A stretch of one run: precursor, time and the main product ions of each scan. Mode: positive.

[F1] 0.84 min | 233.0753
214.1273:72 214.9704:110 233.0756:999

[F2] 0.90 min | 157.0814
157.0821:999 157.1264:173

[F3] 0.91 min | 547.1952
168.0658:166 219.0577:143 233.0829:236 336.9524:159 337.0266:133 337.1051:999 337.7617:120 338.0515:186 338.1018:528 338.8502:196 339.1286:292 340.3837:163 346.9622:159 365.1273:110 392.9888:193 430.2811:146 467.0838:139 516.3015:116

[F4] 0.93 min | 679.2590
163.0574:91 181.0545:48 261.1049:57 311.0118:54 336.8957:55 336.9993:63 337.0964:450 338.0677:58 338.1024:116 339.0428:47 340.0515:27 365.0371:83 365.1326:999 366.0709:76 366.1423:297 366.2863:44 368.9926:41 598.9042:35

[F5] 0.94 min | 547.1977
233.0813:147 234.0787:91 253.0063:89 311.1803:68 333.0866:107 336.1721:124 337.0534:219 337.0955:999 338.0578:89 338.1088:385 343.7205:30 389.0453:119

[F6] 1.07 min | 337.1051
337.0338:62 337.1010:999 337.4786:33 337.5898:21

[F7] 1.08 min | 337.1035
311.0362:39 337.1014:999

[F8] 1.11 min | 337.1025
233.0313:999 234.9944:481 297.3228:944

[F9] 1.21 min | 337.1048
334.0531:18 337.1003:999

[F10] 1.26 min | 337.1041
337.0136:42 337.0697:288 337.1039:999 337.2795:19

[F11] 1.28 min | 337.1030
152.0668:65 337.1014:999

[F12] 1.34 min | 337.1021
207.0616:24 337.0993:999

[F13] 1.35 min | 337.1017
182.0840:54 238.0183:59 275.0464:105 337.0974:999

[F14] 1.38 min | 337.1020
335.5717:57 337.1006:999

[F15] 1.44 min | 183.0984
173.9521:999

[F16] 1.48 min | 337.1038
252.0108:53 335.1399:102 337.0991:999

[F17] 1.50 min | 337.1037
105.9917:47 173.0860:53 181.8070:47 217.1647:56 337.1007:999

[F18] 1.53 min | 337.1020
247.0893:106 337.1044:999

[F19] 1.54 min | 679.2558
163.0797:51 195.0596:58 285.0609:34 335.0223:71 337.1053:647 338.0353:62 338.1115:134 345.0212:46 365.1318:999 366.0896:46 366.1394:200 366.2440:43 367.1472:30 373.8013:32 374.8625:46 419.6514:28 503.1126:44 648.7953:28

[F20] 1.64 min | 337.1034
145.0540:186 165.1450:132 181.0776:140 183.0759:39 187.0648:200 304.1694:165 335.2173:154 337.1028:999

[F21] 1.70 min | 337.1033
166.0853:75 337.1014:999

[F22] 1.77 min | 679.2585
163.0671:57 164.0772:42 243.1194:26 250.9515:75 336.8447:17 337.0998:288 337.2049:43 338.1077:133 365.0823:187 365.1358:999 365.3361:15 366.1325:156 366.7044:18 421.0792:37 525.6965:52

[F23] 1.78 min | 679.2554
129.9083:100 189.1174:39 243.1100:78 292.0119:44 311.0667:58 336.9898:117 337.0990:636 338.0845:98 338.1201:167 365.0438:100 365.1295:999 366.1337:252 366.6548:42 367.1176:97 367.1515:84 391.0895:136 481.1383:45 585.1848:63

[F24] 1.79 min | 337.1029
334.9276:31 337.0995:999

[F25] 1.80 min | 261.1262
219.4943:49 261.1224:999

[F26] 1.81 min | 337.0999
124.0471:117 127.0319:117 234.0556:91 279.2719:24 337.0950:999

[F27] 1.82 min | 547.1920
124.0842:152 163.0758:92 233.0779:263 332.2363:60 337.0290:51 337.1077:999 338.1010:200 339.1124:127 365.1282:144 387.0555:60 487.0826:84

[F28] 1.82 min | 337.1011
254.0261:85 337.1018:999

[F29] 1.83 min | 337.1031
127.0368:45 173.0774:47 252.9942:59 331.1939:56 337.1006:999

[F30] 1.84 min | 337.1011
336.0923:114 337.1008:999 337.4378:70

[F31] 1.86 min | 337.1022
103.0410:90 127.0417:87 187.0464:79 337.1003:999

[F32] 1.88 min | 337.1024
337.0042:27 337.1025:999

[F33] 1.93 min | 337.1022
205.0466:999 234.1073:675 303.1222:580

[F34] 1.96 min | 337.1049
337.0297:73 337.1034:999

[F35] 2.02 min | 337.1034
334.2323:42 337.0999:999

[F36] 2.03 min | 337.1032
220.4882:104 337.1001:999

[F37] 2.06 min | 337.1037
295.3462:692 318.1688:999

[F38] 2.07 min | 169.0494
93.0391:885 141.0499:999 141.0803:733 151.0316:493

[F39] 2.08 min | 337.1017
292.0637:56 318.1898:67 320.0148:53 337.0985:999

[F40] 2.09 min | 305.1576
137.0603:357 207.2111:809 235.1307:999 281.9990:571 288.0927:856

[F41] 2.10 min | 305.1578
137.0550:999 181.0489:866 198.0678:617 213.0774:749 231.0447:485 273.1107:632 303.1314:676

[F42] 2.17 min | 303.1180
81.0701:154 94.0374:162 137.0587:999 138.0303:184 145.0920:143 151.0645:157 209.0720:105 251.1026:46 271.1127:108

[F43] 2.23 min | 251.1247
105.0277:805 150.0091:999 205.1928:500 217.1171:805

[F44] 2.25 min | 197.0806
112.0703:871 151.0393:628 161.0847:999 163.1028:528 178.8431:542 179.0473:842 179.1132:685 181.0824:785 182.0686:928

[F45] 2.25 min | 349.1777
111.0490:98 125.0623:74 153.0528:87 154.0345:106 154.9219:34 155.0707:64 185.0347:72 185.0814:831 186.0420:74 186.0761:204 201.0767:85 211.0908:55 249.0305:107 251.1252:36 261.0639:96 274.1068:109 333.2863:89 349.1813:999

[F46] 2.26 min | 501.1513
135.0357:538 185.0663:320 193.1245:423 197.1247:487 237.0428:768 241.1102:589 257.1397:704 261.0343:845 261.1160:691 279.0909:691 319.1127:704 337.1024:461 339.1066:410 407.1133:768 443.1226:525 447.0907:640 499.1531:999

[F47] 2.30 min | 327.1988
133.0854:999 134.0903:293 177.1142:193 205.1277:175 205.1478:210 266.1448:197 293.1496:188 325.1912:223 325.2287:232

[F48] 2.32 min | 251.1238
99.0408:61 189.0536:103 232.8842:105 251.1214:999

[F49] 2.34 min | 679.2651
241.0955:46 291.0180:38 298.0770:37 299.0974:32 337.1008:430 338.1053:186 339.0445:29 339.1020:69 343.1543:31 364.9685:25 365.0302:45 365.0724:162 365.1345:999 366.1360:269 367.0477:26 367.0885:31 367.1208:48 519.1619:33

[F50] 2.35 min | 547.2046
81.0567:98 180.0807:62 202.1016:100 218.1051:67 233.0774:168 243.0621:61 271.1570:43 283.0219:74 291.0641:52 337.0669:184 337.1065:999 338.0807:70 338.1136:149 339.0818:56 354.9450:50 365.1352:47 383.1470:102 513.1566:77

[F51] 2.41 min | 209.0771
119.0905:205 149.0629:208 181.0583:110 209.0757:999

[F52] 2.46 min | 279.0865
92.0434:131 94.0790:111 101.0206:116 108.0389:150 124.0884:98 186.0319:111 199.0836:79 203.9939:66 204.0221:122 204.0465:378 213.1124:66 217.1222:68 243.1273:75 245.1282:124 262.0638:73 275.0659:82 277.0902:79 279.0873:999

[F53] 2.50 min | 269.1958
105.0309:143 112.0891:257 113.0924:86 129.0751:69 136.0586:72 169.1392:94 183.0834:84 192.1156:59 207.1045:63 211.1934:110 228.0792:67 233.0988:100 234.1406:61 249.1029:45 266.0118:72 269.1952:999

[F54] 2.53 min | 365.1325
125.0936:48 167.0293:78 195.0564:84 197.1094:82 201.0104:84 207.0693:48 208.0332:138 208.0739:66 209.0678:78 209.1212:92 246.1696:40 312.9220:36 321.1208:96 328.1646:112 349.1673:64 363.0343:112 365.1311:999

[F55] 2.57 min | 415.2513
89.0600:576 133.0877:999 160.0478:505 177.0861:646 177.1151:494 178.1128:705 221.1056:999 233.0806:482 234.0645:646 239.1558:623 250.1139:576 251.1849:482 265.1025:623 283.1689:600 327.2086:847 345.0217:600 365.3885:576 369.0175:447

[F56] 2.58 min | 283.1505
95.0524:204 95.0825:173 101.0271:170 143.1460:141 157.1226:179 161.0480:126 165.0577:163 175.0674:104 212.9805:170 224.1399:166 241.0955:151 247.1451:88 265.1513:229 265.1940:138 265.2732:113 266.2452:119 267.1603:69 283.1501:999

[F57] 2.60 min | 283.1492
93.0620:200 115.0527:165 146.0738:136 165.0755:197 181.1622:104 185.1387:254 202.1140:283 209.1863:64 223.0820:186 247.2420:136 249.1487:179 249.1881:111 254.1274:115 265.1183:172 266.2609:129 281.1680:129 283.1500:999

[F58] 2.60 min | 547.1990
233.0504:85 233.0748:190 235.0764:105 253.1084:88 259.0592:88 263.0891:83 265.1401:110 284.1572:82 309.1251:139 323.0715:78 337.0567:83 337.1007:999 338.1104:195 339.1339:92 349.1261:82 365.1085:82 385.2166:78 545.2614:87

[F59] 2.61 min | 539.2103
167.0555:132 167.0706:128 181.0783:190 183.0632:116 193.0538:116 211.0926:149 249.1020:201 271.0972:116 279.1083:141 283.1571:194 298.1086:128 329.1418:116 347.0627:186 347.1422:999 348.1569:265 365.1348:337 366.1452:143 423.1967:136

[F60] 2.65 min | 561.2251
149.0577:138 163.0630:67 167.0644:125 181.0529:132 181.0763:74 207.0488:87 215.0719:69 231.0557:127 249.0607:198 255.0539:69 277.1219:88 299.1818:74 361.1061:74 383.1696:103 387.0433:149 387.1305:999 390.0919:83 559.2787:72

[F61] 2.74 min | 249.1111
131.0422:341 135.0833:317 159.0825:999 167.1019:500 174.0673:682 185.1215:402 187.0233:536 197.0143:658 213.1387:195 221.1134:244 231.0882:305 231.1329:719 233.0587:524

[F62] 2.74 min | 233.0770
117.0913:90 179.8518:55 187.0887:136 233.0750:999

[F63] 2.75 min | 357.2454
112.0717:533 112.0894:999 113.0863:387 123.0758:272 125.0993:303 163.0639:460 169.0911:321 183.1006:387 190.0601:436 224.9343:236 246.1790:515 253.1846:412 256.0797:278 293.0577:303 321.1839:236 323.1659:321 355.1164:285 355.2654:248

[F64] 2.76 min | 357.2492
105.0346:68 112.0887:264 163.0755:441 196.0460:112 212.1095:137 246.1680:124 261.0926:114 263.2491:84 279.1247:109 285.0897:117 287.0063:160 289.1864:152 331.1727:66 339.1666:101 355.1091:99 355.2216:221 355.2764:421 357.2442:999

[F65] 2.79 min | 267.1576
107.0882:56 111.0465:56 159.0755:73 161.1078:54 163.0819:59 171.0909:108 187.0746:40 189.0905:58 204.0776:73 231.1114:109 231.1335:79 231.1918:42 249.0264:37 249.0515:56 249.1120:348 250.1022:59 250.1251:169 267.1543:999

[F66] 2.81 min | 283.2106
97.0693:62 99.0313:42 111.1201:37 112.0859:585 123.0448:42 123.0864:42 159.1104:33 167.1131:36 203.1039:37 205.1846:30 209.1723:35 225.1153:46 243.0439:33 247.2340:38 249.1121:29 265.1373:33 265.2263:77 283.2084:999

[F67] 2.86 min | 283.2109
112.0875:208 121.1008:70 135.1213:59 151.1115:46 165.1620:45 177.1016:51 182.0578:48 201.0096:44 237.1275:52 238.0323:45 239.1174:45 247.1273:74 247.2399:52 255.0390:47 265.1068:72 265.1320:52 281.1478:45 283.2129:999

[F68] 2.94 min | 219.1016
131.0809:109 159.0457:85 169.0665:118 170.0693:87 174.0671:40 175.0521:88 175.0719:93 177.0847:90 186.0632:80 189.0674:74 190.1046:31 201.0886:64 201.1163:76 219.0988:999

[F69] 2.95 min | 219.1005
147.0859:205 169.0483:216 170.0624:167 174.0460:216 175.0744:407 187.0358:216 188.0393:52 188.0681:181 189.0652:122 189.0871:522 191.1007:181 201.0673:171 201.0946:125 215.0095:209 219.0978:999

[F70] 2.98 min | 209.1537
85.0677:104 99.0430:129 105.0349:123 111.0849:90 119.0857:102 123.0762:71 123.0906:82 127.0813:96 127.1172:78 133.0901:88 135.0828:154 149.0584:348 151.1139:127 163.1204:87 173.1092:118 181.0876:254 191.1522:84 209.1509:999

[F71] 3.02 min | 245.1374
97.0953:82 101.0969:130 173.1198:75 185.1132:86 189.0728:93 189.1097:343 197.0466:93 207.0889:21 226.1432:84 227.1290:278 228.1578:54 245.1350:999

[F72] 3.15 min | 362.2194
89.0322:116 89.0691:121 105.0312:242 107.0505:170 121.0677:128 133.0829:351 134.1322:158 137.0617:121 163.0758:999 164.0761:328 177.0970:123 177.1164:128 178.1167:156 199.0759:135 199.1288:165 261.0820:125 327.1739:165 357.1946:128

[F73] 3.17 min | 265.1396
105.0383:360 113.0549:488 123.0783:302 155.1073:354 159.0644:500 171.0754:442 177.1106:337 193.0839:290 202.1288:337 205.0914:418 209.1123:320 209.1268:302 229.1417:290 234.0688:442 247.1217:308 249.0585:453 249.1045:999 249.1321:314

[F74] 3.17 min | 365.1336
158.9837:357 161.0523:444 174.9936:384 177.1175:390 181.0800:357 189.0515:390 193.0917:331 229.0725:338 235.0630:338 235.1048:404 256.1158:364 261.1000:430 291.0900:463 304.9608:450 327.1468:377 349.1911:748 363.1373:318 363.2065:999

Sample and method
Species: Homo sapiens
MS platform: maXis
Material: skin swab
Clinical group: deceased
Treatment: decomposition of donor body outdoors
Method: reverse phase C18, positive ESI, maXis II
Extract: 80% methanol
Study: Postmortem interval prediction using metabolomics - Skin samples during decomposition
